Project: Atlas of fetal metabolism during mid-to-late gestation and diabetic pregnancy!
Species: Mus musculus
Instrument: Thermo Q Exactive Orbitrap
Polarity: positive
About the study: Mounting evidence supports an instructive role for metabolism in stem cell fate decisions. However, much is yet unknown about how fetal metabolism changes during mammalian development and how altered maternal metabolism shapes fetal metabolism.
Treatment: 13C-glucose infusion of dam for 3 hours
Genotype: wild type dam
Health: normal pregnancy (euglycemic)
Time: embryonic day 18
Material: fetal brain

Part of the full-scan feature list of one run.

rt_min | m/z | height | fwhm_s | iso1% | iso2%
13.03 | 219.0817 | 1.0e5 | 27 | 10 | -
13.03 | 237.0798 | 3.8e4 | 27 | - | -
13.03 | 70.0649 | 3.4e4 | 30 | - | -
13.03 | 219.1075 | 3.4e4 | 27 | - | -
13.03 | 257.1516 | 2.9e4 | 24 | - | -
13.03 | 349.2286 | 2.5e4 | 17 | - | -
13.03 | 254.0910 | 2.4e4 | 27 | - | -
13.03 | 295.0761 | 2.0e4 | 27 | - | -
13.03 | 213.0737 | 1.9e4 | 24 | - | -
13.03 | 371.2104 | 1.7e4 | 13 | - | -
13.03 | 259.0738 | 1.6e4 | 24 | - | -
13.03 | 284.1953 | 9.8e3 | 55 | - | -
13.03 | 198.0964 | 9.8e3 | 27 | - | -
13.03 | 317.0455 | 8.7e3 | 14 | - | -
13.03 | 240.1112 | 8.4e3 | 20 | - | -
13.03 | 370.2315 | 7.2e3 | 327 | - | -
13.03 | 196.1169 | 6.2e3 | 345 | - | -
13.03 | 181.1214 | 6.2e3 | 158 | - | -
13.03 | 128.0814 | 5.9e3 | 48 | - | -
13.08 | 238.1135 | 5.3e4 | 27 | - | -
13.08 | 175.1493 | 3.5e4 | 27 | - | -
13.08 | 175.3021 | 1.5e4 | 34 | - | -
13.08 | 253.0950 | 1.5e4 | 27 | - | -
13.08 | 317.0579 | 1.4e4 | 24 | - | -
13.08 | 828.0854 | 1.1e4 | 49 | - | -
13.08 | 408.1865 | 9.6e3 | 13 | - | -
13.08 | 220.1810 | 9.2e3 | 595 | - | -
13.08 | 313.0736 | 9.0e3 | 14 | - | -
13.08 | 235.0969 | 8.7e3 | 20 | - | -
13.08 | 184.1326 | 7.1e3 | 358 | - | -
13.14 | 175.1425 | 1.7e5 | 37 | 10 | -
13.14 | 123.0400 | 1.3e5 | 518 | 13 | -
13.14 | 175.0952 | 7.1e4 | 27 | - | -
13.14 | 255.0962 | 5.9e4 | 37 | 15 | -
13.14 | 175.1788 | 3.5e4 | 24 | - | -
13.14 | 212.0105 | 1.4e4 | 24 | - | -
13.14 | 235.0555 | 1.1e4 | 20 | - | -
13.14 | 164.0077 | 9.3e3 | 133 | - | -
13.14 | 239.9311 | 9.0e3 | 293 | - | -
13.14 | 208.1901 | 8.9e3 | 313 | - | -
13.14 | 190.1432 | 6.5e3 | 20 | - | -
13.14 | 174.1483 | 6.4e3 | 129 | - | -
13.14 | 240.1695 | 6.3e3 | 344 | - | -
13.20 | 175.1329 | 3.3e4 | 27 | - | -
13.20 | 217.9490 | 1.7e4 | 237 | - | -
13.20 | 201.9719 | 1.7e4 | 206 | - | -
13.20 | 186.9110 | 1.1e4 | 70 | - | -
13.20 | 178.9853 | 9.8e3 | 150 | - | -
13.20 | 160.1073 | 9.0e3 | 189 | - | -
13.20 | 322.9083 | 8.6e3 | 60 | - | -
13.20 | 211.1684 | 8.5e3 | 351 | - | -
13.20 | 187.0956 | 8.0e3 | 345 | - | -
13.20 | 215.0151 | 6.8e3 | 175 | - | -
13.20 | 162.1117 | 6.6e3 | 355 | - | -
13.20 | 205.0034 | 6.2e3 | 70 | - | -
13.20 | 140.0206 | 6.1e3 | 20 | - | -
13.25 | 91.0539 | 6.7e3 | 35 | - | -
13.31 | 203.0057 | 3.4e4 | 209 | - | -
13.31 | 180.9033 | 7.6e3 | 126 | - | -
13.31 | 151.0859 | 7.0e3 | 293 | - | -
13.31 | 342.1682 | 6.6e3 | 108 | - | -
13.31 | 244.0323 | 6.3e3 | 56 | - | -
13.37 | 142.9475 | 6.5e4 | 217 | - | -
13.37 | 275.0895 | 2.8e4 | 278 | - | -
13.37 | 223.9532 | 1.7e4 | 251 | - | -
13.37 | 154.0855 | 6.7e3 | 252 | - | -
13.42 | 163.0321 | 2.4e4 | 307 | - | -
13.42 | 212.1183 | 1.7e4 | 87 | - | -
13.42 | 222.9198 | 1.3e4 | 200 | - | -
13.42 | 143.0478 | 1.0e4 | 313 | - | -
13.42 | 332.0521 | 8.6e3 | 126 | - | -
13.42 | 193.0008 | 8.0e3 | 265 | - | -
13.42 | 110.0711 | 6.2e3 | 56 | - | -
13.42 | 314.0477 | 5.7e3 | 67 | - | -
13.48 | 451.1170 | 6.5e4 | 21 | 30 | 19
13.48 | 473.0993 | 2.7e4 | 21 | - | -
13.48 | 252.1619 | 1.5e4 | 24 | - | -
13.48 | 354.0339 | 1.0e4 | 154 | - | -
13.48 | 158.9212 | 7.9e3 | 179 | - | -
13.48 | 152.0699 | 6.6e3 | 152 | - | -
13.48 | 225.0191 | 6.3e3 | 248 | - | -
13.48 | 242.9060 | 5.8e3 | 35 | - | -
13.48 | 356.0039 | 5.6e3 | 41 | - | -
13.48 | 164.1357 | 5.4e3 | 24 | - | -
13.48 | 118.0816 | 5.1e3 | 290 | - | -
13.54 | 122.0059 | 5.1e4 | 313 | - | -
13.54 | 274.0555 | 2.5e4 | 293 | - | -
13.54 | 211.1158 | 1.7e4 | 28 | - | -
13.54 | 242.9982 | 1.3e4 | 217 | - | -
13.54 | 201.1227 | 6.6e3 | 331 | - | -
13.54 | 232.1169 | 5.5e3 | 32 | - | -
13.54 | 246.2416 | 4.6e3 | 46 | - | -
13.60 | 190.1309 | 2.7e4 | 25 | - | -
13.60 | 220.9242 | 1.8e4 | 143 | - | -
13.60 | 144.1125 | 1.6e4 | 25 | - | -
13.60 | 218.9832 | 1.5e4 | 224 | - | -
13.60 | 400.2213 | 1.1e4 | 21 | - | -
13.60 | 195.9732 | 7.6e3 | 259 | - | -
13.60 | 233.0976 | 6.1e3 | 14 | - | -
13.60 | 197.1525 | 5.8e3 | 297 | - | -
13.78 | 137.9797 | 5.9e3 | 228 | - | -
13.78 | 279.0918 | 5.2e3 | 169 | - | -
13.78 | 148.0791 | 4.6e3 | 18 | - | -
13.78 | 274.1745 | 4.5e3 | 25 | - | -
13.84 | 366.9086 | 8.9e3 | 25 | - | -
13.84 | 171.0877 | 5.3e3 | 180 | - | -
13.84 | 828.2530 | 4.8e3 | 18 | - | -
13.90 | 262.8868 | 8.7e4 | 29 | - | -
13.90 | 274.9578 | 8.1e4 | 29 | - | -
13.90 | 279.9133 | 4.7e4 | 29 | - | -
13.90 | 284.8686 | 4.2e4 | 29 | - | -
13.90 | 212.0739 | 1.9e4 | 36 | - | -
13.90 | 306.8504 | 1.5e4 | 25 | - | -
13.90 | 212.0496 | 9.7e3 | 32 | - | -
13.90 | 344.9269 | 9.2e3 | 22 | - | -
13.90 | 360.9040 | 8.4e3 | 22 | - | -
13.90 | 300.8425 | 8.2e3 | 22 | - | -
13.90 | 325.8828 | 7.8e3 | 18 | - | -
13.90 | 278.8605 | 7.0e3 | 14 | - | -
13.90 | 473.9736 | 7.0e3 | 22 | - | -
13.90 | 188.9569 | 5.8e3 | 35 | - | -
13.90 | 189.1477 | 5.7e3 | 60 | - | -
13.90 | 213.1224 | 5.5e3 | 29 | - | -
13.95 | 469.0183 | 9.4e3 | 25 | - | -
13.95 | 320.9267 | 6.8e3 | 29 | - | -
13.95 | 111.1167 | 4.5e3 | 32 | - | -
13.95 | 253.1462 | 4.3e3 | 36 | - | -
14.01 | 212.0624 | 4.9e4 | 36 | - | -
14.01 | 212.1198 | 1.1e4 | 131 | - | -
14.01 | 312.9986 | 7.7e3 | 255 | - | -
14.01 | 270.1796 | 6.9e3 | 238 | - | -
14.01 | 113.0708 | 5.9e3 | 259 | - | -
14.01 | 172.1089 | 4.2e3 | 29 | - | -
14.01 | 225.1949 | 4.1e3 | 28 | - | -
14.07 | 239.1477 | 5.5e3 | 67 | - | -
14.07 | 353.2051 | 4.6e3 | 21 | - | -
14.07 | 286.1997 | 4.4e3 | 50 | - | -
14.07 | 394.1870 | 4.2e3 | 39 | - | -
14.19 | 342.2002 | 5.7e3 | 131 | - | -
14.19 | 113.0595 | 4.5e3 | 88 | - | -
14.25 | 400.8937 | 1.9e4 | 25 | - | -
14.25 | 386.8160 | 1.2e4 | 25 | - | -
14.25 | 468.8564 | 7.4e3 | 14 | - | -
14.25 | 83.0606 | 5.2e3 | 63 | - | -
14.25 | 84.0446 | 4.3e3 | 35 | - | -
14.31 | 337.8971 | 1.6e5 | 25 | - | -
14.31 | 354.9236 | 1.1e5 | 25 | - | -
14.31 | 342.8526 | 4.4e4 | 25 | - | -
14.31 | 359.8790 | 3.7e4 | 25 | - | -
14.31 | 364.8343 | 3.6e4 | 25 | - | -
14.31 | 405.8483 | 1.2e4 | 25 | - | -
14.31 | 106.9714 | 4.5e3 | 35 | - | -
14.37 | 212.0107 | 1.7e4 | 36 | - | -
14.37 | 214.1790 | 6.9e3 | 266 | - | -
14.37 | 104.0821 | 6.0e3 | 109 | - | -
14.37 | 299.2565 | 4.7e3 | 32 | - | -
14.37 | 204.1588 | 4.4e3 | 60 | - | -
14.43 | 212.1282 | 5.8e4 | 53 | - | -
14.43 | 212.1758 | 2.8e4 | 25 | - | -
14.43 | 212.0681 | 1.2e4 | 60 | - | -
14.43 | 165.0698 | 9.0e3 | 316 | - | -
14.43 | 203.0518 | 7.8e3 | 262 | - | -
14.43 | 225.1218 | 7.2e3 | 286 | - | -
14.43 | 142.0512 | 6.6e3 | 280 | - | -
14.43 | 190.1430 | 6.0e3 | 99 | - | -
14.43 | 91.0540 | 5.1e3 | 64 | - | -
14.43 | 177.0851 | 4.5e3 | 25 | - | -
14.55 | 140.0206 | 4.9e3 | 53 | - | -
14.55 | 274.2724 | 4.7e3 | 56 | - | -
14.61 | 110.0712 | 4.8e3 | 46 | - | -
14.61 | 205.1174 | 4.6e3 | 60 | - | -
14.66 | 190.9565 | 5.6e3 | 67 | - | -
14.66 | 221.0730 | 5.3e3 | 171 | - | -
14.66 | 354.0217 | 4.4e3 | 50 | - | -
14.72 | 103.0866 | 5.8e3 | 176 | - | -
14.72 | 119.0852 | 4.1e3 | 56 | - | -
14.78 | 129.0654 | 6.5e3 | 269 | - | -
14.78 | 211.8475 | 6.2e3 | 161 | - | -
14.78 | 103.1229 | 6.2e3 | 183 | - | -
14.78 | 267.9751 | 5.0e3 | 161 | - | -
14.78 | 193.1426 | 5.0e3 | 88 | - | -
14.78 | 213.1314 | 4.6e3 | 39 | - | -
14.78 | 81.0173 | 4.1e3 | 35 | - | -
14.84 | 434.8897 | 2.1e4 | 28 | - | -
14.84 | 497.8851 | 1.1e4 | 21 | - | -
14.84 | 417.8631 | 1.0e4 | 25 | - | -
14.84 | 480.8587 | 6.1e3 | 21 | - | -
14.90 | 209.0680 | 3.3e4 | 263 | - | -
14.90 | 212.0125 | 2.8e4 | 17 | - | -
14.90 | 202.0676 | 1.2e4 | 293 | - | -
14.90 | 432.8846 | 7.4e3 | 248 | - | -
14.90 | 240.9968 | 5.9e3 | 228 | - | -
14.96 | 193.0939 | 5.2e4 | 283 | - | -
14.96 | 100.0393 | 5.5e3 | 137 | - | -
14.96 | 183.0970 | 4.0e3 | 35 | - | -
15.02 | 212.1114 | 1.3e4 | 53 | - | -
15.02 | 251.0532 | 6.3e3 | 123 | - | -
15.02 | 253.1460 | 5.0e3 | 32 | - | -
15.02 | 382.1982 | 4.5e3 | 35 | - | -
15.02 | 128.0814 | 4.3e3 | 88 | - | -
15.07 | 212.0594 | 5.9e4 | 95 | - | -
15.07 | 78.9559 | 4.9e3 | 106 | - | -
15.07 | 353.2049 | 4.5e3 | 32 | - | -
15.13 | 197.0079 | 1.4e4 | 279 | - | -
15.13 | 200.1273 | 7.8e3 | 348 | - | -
15.13 | 300.2002 | 5.5e3 | 28 | - | -
15.13 | 213.1225 | 5.1e3 | 67 | - | -
15.13 | 218.1095 | 4.4e3 | 74 | - | -
15.13 | 288.2516 | 4.3e3 | 88 | - | -
15.13 | 159.1008 | 3.8e3 | 28 | - | -
15.19 | 236.1114 | 6.6e3 | 134 | - | -
15.25 | 180.0857 | 6.3e3 | 290 | - | -
15.25 | 221.0223 | 6.2e3 | 176 | - | -
15.25 | 330.2003 | 5.7e3 | 182 | - | -
15.25 | 299.2564 | 4.9e3 | 32 | - | -
15.25 | 179.0097 | 4.6e3 | 28 | - | -
15.25 | 244.0322 | 4.3e3 | 32 | - | -
15.25 | 194.0973 | 4.1e3 | 25 | - | -
15.31 | 212.0708 | 1.6e4 | 60 | - | -
15.31 | 187.9441 | 6.0e3 | 152 | - | -
15.31 | 219.9881 | 5.9e3 | 252 | - | -
15.31 | 156.9898 | 5.8e3 | 35 | - | -
15.31 | 292.9067 | 4.6e3 | 43 | - | -
15.37 | 212.1106 | 1.4e4 | 104 | - | -
15.37 | 277.0934 | 7.7e3 | 259 | - | -
15.37 | 136.9456 | 7.0e3 | 273 | - | -
15.37 | 206.1382 | 5.3e3 | 49 | - | -
15.42 | 141.0503 | 5.4e4 | 340 | - | -
15.42 | 104.0820 | 5.7e3 | 63 | - | -
15.42 | 286.1997 | 5.6e3 | 98 | - | -
15.42 | 134.0442 | 5.0e3 | 35 | - | -
15.42 | 189.1477 | 4.7e3 | 39 | - | -
15.54 | 212.1046 | 4.8e4 | 132 | - | -
15.54 | 294.0237 | 6.6e3 | 174 | - | -
15.54 | 227.1992 | 4.3e3 | 24 | - | -
15.54 | 438.8377 | 4.2e3 | 24 | - | -
15.60 | 212.1249 | 4.4e4 | 56 | - | -
15.60 | 355.9432 | 4.0e3 | 63 | - | -
15.66 | 291.0670 | 1.4e4 | 282 | - | -
15.66 | 239.9629 | 9.5e3 | 293 | - | -
15.66 | 176.9608 | 4.7e3 | 91 | - | -
15.66 | 378.8718 | 3.9e3 | 32 | - | -
15.72 | 300.1929 | 5.2e3 | 136 | - | -
15.72 | 161.0913 | 4.2e3 | 35 | - | -
15.78 | 198.0959 | 5.0e3 | 63 | - | -
15.78 | 91.0539 | 4.8e3 | 140 | - | -
15.84 | 212.0116 | 2.9e4 | 18 | - | -
15.84 | 212.1742 | 2.3e4 | 42 | - | -
15.84 | 403.9356 | 9.6e3 | 189 | - | -
15.84 | 174.1481 | 4.7e3 | 56 | - | -
15.84 | 353.2051 | 4.4e3 | 21 | - | -
15.84 | 213.1837 | 4.3e3 | 39 | - | -
15.89 | 261.1195 | 3.2e4 | 321 | - | -
15.89 | 212.1386 | 1.1e4 | 25 | - | -
15.89 | 157.0278 | 1.0e4 | 347 | - | -
15.89 | 205.1173 | 5.3e3 | 28 | - | -
15.89 | 118.0902 | 5.0e3 | 18 | - | -
15.89 | 187.1321 | 4.9e3 | 123 | - | -
15.89 | 181.1214 | 4.6e3 | 49 | - | -
15.95 | 275.9766 | 7.3e3 | 207 | - | -
15.95 | 314.1775 | 4.6e3 | 25 | - | -
15.95 | 183.1372 | 4.2e3 | 14 | - | -
16.01 | 437.9226 | 8.5e3 | 168 | - | -
16.01 | 102.0129 | 7.1e3 | 223 | - | -
16.01 | 143.0696 | 6.1e3 | 223 | - | -
16.01 | 140.9964 | 5.6e3 | 39 | - | -
16.01 | 118.0903 | 5.3e3 | 87 | - | -
16.01 | 299.2565 | 5.2e3 | 94 | - | -
16.01 | 189.1477 | 4.6e3 | 42 | - | -
16.01 | 198.1480 | 3.9e3 | 31 | - | -
16.07 | 212.1152 | 1.8e4 | 32 | - | -
16.07 | 257.9661 | 8.6e3 | 228 | - | -
16.07 | 545.9961 | 7.4e3 | 178 | - | -
16.07 | 217.0810 | 6.2e3 | 293 | - | -
16.13 | 212.0629 | 4.6e4 | 67 | - | -
16.13 | 212.0739 | 1.7e4 | 108 | - | -
16.13 | 370.9800 | 1.2e4 | 213 | - | -
16.13 | 452.8784 | 9.1e3 | 210 | - | -
16.13 | 454.8673 | 7.0e3 | 182 | - | -
16.13 | 281.9690 | 5.8e3 | 118 | - | -
16.13 | 253.1461 | 5.3e3 | 124 | - | -
16.13 | 122.0961 | 5.1e3 | 97 | - | -
16.13 | 220.9183 | 5.0e3 | 21 | - | -
16.13 | 198.0158 | 4.9e3 | 31 | - | -
16.13 | 164.1356 | 4.9e3 | 56 | - | -
16.13 | 262.9371 | 4.3e3 | 31 | - | -
16.18 | 212.0117 | 2.3e4 | 21 | - | -
16.18 | 123.0067 | 6.6e3 | 290 | - | -
16.18 | 92.0707 | 5.4e3 | 28 | - | -
16.25 | 221.0161 | 1.2e4 | 286 | - | -
16.25 | 245.0187 | 7.7e3 | 188 | - | -
16.25 | 112.0503 | 5.2e3 | 46 | - | -
16.30 | 445.0527 | 4.9e3 | 28 | - | -
16.36 | 212.0608 | 5.5e4 | 131 | 7 | -
16.36 | 280.9823 | 9.1e3 | 262 | - | -
16.36 | 164.0910 | 8.4e3 | 579 | - | -
16.42 | 277.9560 | 1.0e4 | 217 | - | -
16.42 | 212.0685 | 8.0e3 | 14 | - | -
16.42 | 232.1168 | 5.5e3 | 223 | - | -
16.42 | 419.9128 | 5.5e3 | 101 | - | -
16.42 | 415.9140 | 4.1e3 | 28 | - | -
16.47 | 373.9430 | 1.1e4 | 210 | - | -
16.47 | 100.0243 | 5.8e3 | 279 | - | -
16.47 | 384.2188 | 5.2e3 | 90 | - | -
16.47 | 91.0543 | 4.3e3 | 35 | - | -
16.47 | 299.9547 | 4.1e3 | 14 | - | -
16.54 | 172.1091 | 4.5e3 | 17 | - | -
16.54 | 190.9564 | 4.3e3 | 17 | - | -
16.59 | 137.9832 | 3.2e4 | 313 | - | -
16.59 | 346.9799 | 2.6e4 | 192 | - | -
16.59 | 212.0712 | 1.7e4 | 34 | - | -
16.59 | 378.8985 | 1.5e4 | 224 | - | -
16.59 | 247.9816 | 1.2e4 | 188 | - | -
16.59 | 256.9819 | 8.8e3 | 213 | - | -
16.59 | 252.0475 | 5.6e3 | 221 | - | -
16.59 | 331.9425 | 5.5e3 | 186 | - | -
16.59 | 332.0520 | 5.1e3 | 42 | - | -
16.59 | 253.9654 | 5.0e3 | 83 | - | -
16.59 | 104.0819 | 4.8e3 | 45 | - | -
16.59 | 153.0499 | 4.3e3 | 24 | - | -
16.59 | 119.0852 | 4.2e3 | 21 | - | -
16.65 | 197.0160 | 7.3e4 | 223 | - | -
16.65 | 351.9354 | 3.3e4 | 192 | - | -
16.65 | 297.9584 | 3.3e4 | 237 | - | -
16.65 | 274.9924 | 2.9e4 | 210 | - | -
16.65 | 375.9352 | 2.0e4 | 227 | - | -
16.65 | 199.9790 | 7.3e3 | 178 | - | -
16.65 | 453.9003 | 5.8e3 | 150 | - | -
16.65 | 396.9101 | 4.9e3 | 143 | - | -
16.65 | 134.0443 | 4.5e3 | 66 | - | -
16.70 | 251.9768 | 2.2e4 | 199 | - | -
16.70 | 437.8966 | 7.7e3 | 195 | - | -
16.70 | 352.9695 | 6.0e3 | 154 | - | -
16.70 | 223.9790 | 6.0e3 | 143 | - | -
16.70 | 155.9894 | 5.6e3 | 129 | - | -
16.70 | 353.2049 | 5.3e3 | 69 | - | -
16.70 | 152.0698 | 4.8e3 | 73 | - | -
16.70 | 215.1564 | 4.4e3 | 38 | - | -
16.76 | 250.9928 | 2.8e4 | 192 | - | -
16.76 | 212.0134 | 2.7e4 | 31 | - | -
16.76 | 212.1768 | 2.0e4 | 45 | - | -
16.76 | 335.1557 | 6.4e3 | 233 | - | -
16.76 | 251.0532 | 6.3e3 | 55 | - | -
16.76 | 221.0223 | 5.4e3 | 52 | - | -
16.76 | 160.1073 | 5.3e3 | 52 | - | -
16.76 | 83.0606 | 4.1e3 | 59 | - | -
16.82 | 198.0001 | 3.6e4 | 244 | - | -
16.82 | 212.0502 | 1.2e4 | 59 | - | -
16.82 | 156.9899 | 7.2e3 | 97 | - | -
16.82 | 260.9962 | 6.8e3 | 178 | - | -
16.82 | 124.0034 | 6.8e3 | 276 | - | -
16.82 | 240.0469 | 6.5e3 | 231 | - | -
16.82 | 144.0423 | 6.4e3 | 230 | - | -
16.82 | 710.0752 | 5.1e3 | 38 | - | -
16.88 | 418.8908 | 1.8e4 | 220 | - | -
16.88 | 173.0161 | 1.6e4 | 188 | - | -
16.88 | 325.9588 | 8.2e3 | 181 | - | -
16.88 | 259.9613 | 6.8e3 | 202 | - | -
16.88 | 538.8367 | 5.4e3 | 48 | - | -
16.88 | 112.0503 | 4.5e3 | 45 | - | -
16.88 | 218.1096 | 4.5e3 | 38 | - | -
16.88 | 394.1869 | 4.1e3 | 45 | - | -
16.88 | 258.2050 | 4.0e3 | 45 | - | -
16.93 | 290.0330 | 1.2e4 | 289 | - | -
16.93 | 156.0020 | 7.0e3 | 150 | - | -
16.93 | 400.8804 | 5.2e3 | 93 | - | -
16.93 | 352.9353 | 4.8e3 | 24 | - | -
16.93 | 375.9232 | 4.7e3 | 27 | - | -
16.99 | 273.9585 | 4.9e4 | 213 | - | -
16.99 | 174.0001 | 2.0e4 | 191 | - | -
16.99 | 233.9664 | 1.6e4 | 196 | - | -
16.99 | 311.9431 | 8.0e3 | 178 | - | -
16.99 | 180.0020 | 7.6e3 | 164 | - | -
16.99 | 450.0077 | 7.1e3 | 181 | - | -
16.99 | 190.1430 | 6.9e3 | 169 | - | -
16.99 | 212.3405 | 5.5e3 | 72 | - | -
16.99 | 166.0967 | 5.3e3 | 31 | - | -
16.99 | 299.9545 | 4.9e3 | 52 | - | -
17.05 | 269.0030 | 1.0e4 | 178 | - | -
17.05 | 216.0471 | 8.0e3 | 227 | - | -
17.05 | 193.1426 | 5.3e3 | 183 | - | -
17.05 | 103.0866 | 4.6e3 | 69 | - | -
17.05 | 371.3135 | 4.1e3 | 28 | - | -
17.11 | 203.9927 | 7.2e3 | 195 | - | -
17.11 | 140.0206 | 5.6e3 | 177 | - | -
17.11 | 198.0159 | 5.1e3 | 41 | - | -
17.11 | 81.0172 | 5.0e3 | 142 | - | -
17.17 | 300.9214 | 1.1e4 | 188 | - | -
17.17 | 337.9389 | 7.8e3 | 188 | - | -
17.17 | 88.0580 | 5.5e3 | 21 | - | -
17.17 | 179.0097 | 5.0e3 | 38 | - | -
17.17 | 216.1948 | 4.6e3 | 66 | - | -
17.22 | 118.0496 | 5.3e3 | 62 | - | -
17.22 | 186.1846 | 4.8e3 | 21 | - | -
17.22 | 187.1322 | 4.7e3 | 62 | - | -
17.22 | 255.2305 | 4.5e3 | 45 | - | -
17.22 | 153.0500 | 4.3e3 | 38 | - | -
17.22 | 213.1224 | 4.0e3 | 21 | - | -
17.28 | 143.0389 | 1.4e5 | 289 | - | -
17.28 | 438.8379 | 7.2e3 | 111 | - | -
